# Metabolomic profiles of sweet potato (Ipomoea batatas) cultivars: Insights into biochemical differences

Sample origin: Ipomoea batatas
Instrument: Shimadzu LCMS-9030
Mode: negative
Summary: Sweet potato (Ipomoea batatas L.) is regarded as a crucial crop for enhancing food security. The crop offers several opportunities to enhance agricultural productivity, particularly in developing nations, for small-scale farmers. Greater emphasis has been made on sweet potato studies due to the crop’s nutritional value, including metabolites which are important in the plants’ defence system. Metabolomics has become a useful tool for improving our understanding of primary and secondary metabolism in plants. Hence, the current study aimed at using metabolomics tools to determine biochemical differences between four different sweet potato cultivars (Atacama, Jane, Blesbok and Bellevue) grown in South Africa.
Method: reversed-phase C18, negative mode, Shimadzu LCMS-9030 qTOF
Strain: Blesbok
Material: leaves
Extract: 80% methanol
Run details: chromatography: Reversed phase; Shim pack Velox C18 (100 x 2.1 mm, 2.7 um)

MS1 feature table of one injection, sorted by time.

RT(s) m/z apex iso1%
281 519.3448 1.3e3 -
281 582.2793 1.2e3 -
281 711.3471 1.1e3 -
281 564.7152 9.4e2 -
281 576.2721 1.9e3 -
282 520.1165 1.2e3 -
282 564.3515 2.9e3 -
282 743.2020 1.1e3 -
282 601.2674 2.4e3 -
282 919.4424 1.4e3 -
282 661.1910 3.2e3 31
282 757.3883 2.6e3 47
283 522.2332 1.3e3 -
283 564.4371 1.1e3 98
283 646.2600 1.7e3 -
283 599.2530 1.3e3 -
283 645.1979 9.9e2 -
283 564.7972 9.1e2 -
283 586.2006 2.7e3 -
283 541.2070 1.7e3 44
284 564.3953 1.5e3 -
284 564.3686 2.7e3 -
284 329.2333 2.3e3 -
284 653.1845 2.0e3 -
284 723.2236 1.2e3 -
284 564.8605 1.2e3 -
284 480.2114 1.6e3 -
284 539.2742 1.1e3 -
284 564.3806 1.1e3 -
285 538.2649 1.6e3 -
285 728.2672 3.0e3 30
285 543.3182 1.4e3 43
285 589.3251 1.4e3 -
285 520.3589 9.5e2 -
285 322.2027 9.2e2 -
286 733.3261 1.1e3 -
286 819.3668 9.2e2 52
286 515.2214 9.6e2 -
286 741.3564 1.7e3 39
286 731.3280 1.6e3 -
287 641.2625 2.3e3 50
287 889.4308 1.9e3 45
287 575.2128 9.8e2 -
287 585.2743 1.1e3 -
287 493.2329 2.3e3 -
287 545.2978 2.9e3 -
287 519.1122 1.2e3 -
287 629.2272 1.1e3 -
287 705.2550 9.2e2 -
288 495.2485 1.6e3 -
288 571.4006 1.2e3 -
288 225.1496 1.2e3 -
288 547.2495 2.0e3 -
288 775.3544 2.6e3 -
288 548.2529 1.2e3 -
288 223.1339 2.9e3 21
288 592.3066 2.4e3 39
288 777.3532 1.2e3 -
288 786.3863 9.3e2 -
288 547.3096 9.2e2 -
288 555.2433 1.3e3 -
288 448.2638 9.5e2 -
288 491.2776 9.1e2 -
289 619.2620 1.6e3 44
289 545.2030 1.4e3 -
289 584.2801 1.2e3 -
289 785.3832 2.1e3 -
289 517.2260 1.5e3 -
289 776.3573 9.0e2 -
289 447.2605 3.2e3 -
289 678.2335 1.2e3 -
289 597.2495 1.3e3 -
289 513.1907 1.4e3 -
289 671.2648 1.4e3 -
290 873.4252 1.8e3 -
290 609.2590 2.3e3 29
290 539.2149 1.3e3 -
291 539.2728 1.5e3 -
291 813.4143 1.3e3 -
291 538.7374 1.3e3 -
291 515.2520 1.2e3 -
291 907.3978 9.4e2 -
291 551.2147 1.7e3 -
292 559.2469 2.8e3 40
292 917.4279 1.4e3 -
292 546.3005 9.1e2 -
292 599.2844 1.1e3 -
292 538.2357 1.7e3 -
292 584.2838 1.1e3 -
292 239.1290 1.8e3 -
292 287.2229 1.6e3 -
292 608.2936 1.0e3 -
293 294.1793 2.8e3 -
293 606.2798 1.3e3 -
293 515.2855 1.2e3 -
293 195.1391 1.0e3 -
293 915.4459 1.2e3 66
293 598.2812 2.7e3 -
293 221.1543 1.3e3 -
293 620.2651 1.0e3 -
293 236.1054 2.3e3 -
293 361.1639 2.8e3 26
294 749.3405 1.1e3 -
294 321.1379 2.6e3 -
294 223.1105 1.2e3 -
295 663.2665 1.4e3 -
295 604.2609 2.0e3 38
296 619.2717 9.5e2 -
297 443.1943 1.6e3 -
297 311.1861 1.0e3 -
298 602.2861 1.4e3 -
298 606.2917 1.5e3 -
298 583.2164 1.6e3 -
298 194.0821 1.3e3 -
299 509.2382 1.2e3 -
299 553.2277 2.6e3 33
300 621.2155 1.1e3 -
301 813.4143 3.2e3 52
301 841.4103 9.7e2 -
301 309.2073 1.7e3 -
301 673.2839 1.5e3 -
301 727.2423 1.4e3 -
301 479.2000 1.2e3 -
301 447.2600 3.4e3 39
301 487.3888 2.2e3 -
301 671.2695 1.4e3 -
302 581.2776 1.6e3 -
302 466.1912 1.9e3 -
302 689.3413 1.0e3 -
303 435.2162 1.9e3 -
303 429.2503 1.7e3 -
303 692.3597 1.5e3 -
303 519.2507 1.0e3 -
303 727.3325 3.0e3 38
304 805.3493 1.0e3 -
304 289.1812 1.8e3 -
304 581.2525 1.3e3 -
304 739.3684 1.0e3 -
304 446.2487 1.8e3 -
305 595.3038 1.6e3 -
305 691.3562 3.3e3 -
305 307.1918 3.3e3 -
307 551.2770 1.6e3 36
308 841.4089 1.1e3 -
308 585.2598 2.1e3 -
308 377.1988 9.5e2 -
309 449.1746 1.1e3 -
309 566.2488 9.7e2 53
309 661.2770 9.1e2 -
310 523.2910 2.0e3 -
310 419.2201 1.1e3 -
310 859.4201 1.1e3 -
310 971.4736 9.1e2 -
312 561.2650 1.0e3 -
312 477.2237 1.8e3 -
312 251.1654 9.9e2 -
313 765.3533 1.3e3 -
313 698.3704 3.3e3 -
314 593.1313 2.8e3 -
314 521.2749 3.6e3 42
315 573.3265 9.9e2 -
315 594.1348 9.6e2 -
315 741.3927 1.4e3 63
315 573.2923 1.1e3 -
317 568.2812 9.8e2 -
317 561.2092 1.8e3 -
317 648.2757 1.6e3 -
317 550.1088 1.3e3 -
317 527.2868 2.1e3 -
318 604.2857 9.1e2 -
318 549.1047 3.0e3 -
318 592.2988 1.1e3 -
319 603.2818 2.0e3 -
319 749.4177 1.1e3 -
319 653.4427 1.7e3 50
319 490.1884 9.9e2 -
319 563.2786 3.0e3 -
319 253.1021 1.5e3 -
321 573.3291 1.4e3 -
322 661.2550 1.3e3 -
322 471.2604 3.0e3 42
322 594.2679 1.9e3 50
322 561.2725 1.3e3 -
323 563.2792 1.2e3 -
324 354.2272 1.0e3 -
326 307.1917 2.4e3 28
326 377.1952 3.1e3 -
326 311.2189 1.3e3 -
327 452.2377 1.1e3 -
327 470.2230 1.4e3 -
328 451.2344 3.2e3 -
328 469.2199 1.4e3 -
330 471.2341 1.2e3 -
330 387.2869 9.8e2 -
331 360.2761 1.6e3 -
332 325.2023 1.7e3 -
334 472.2643 1.9e3 -
334 429.2499 2.8e3 -
334 631.2777 1.2e3 -
336 693.3350 1.5e3 -
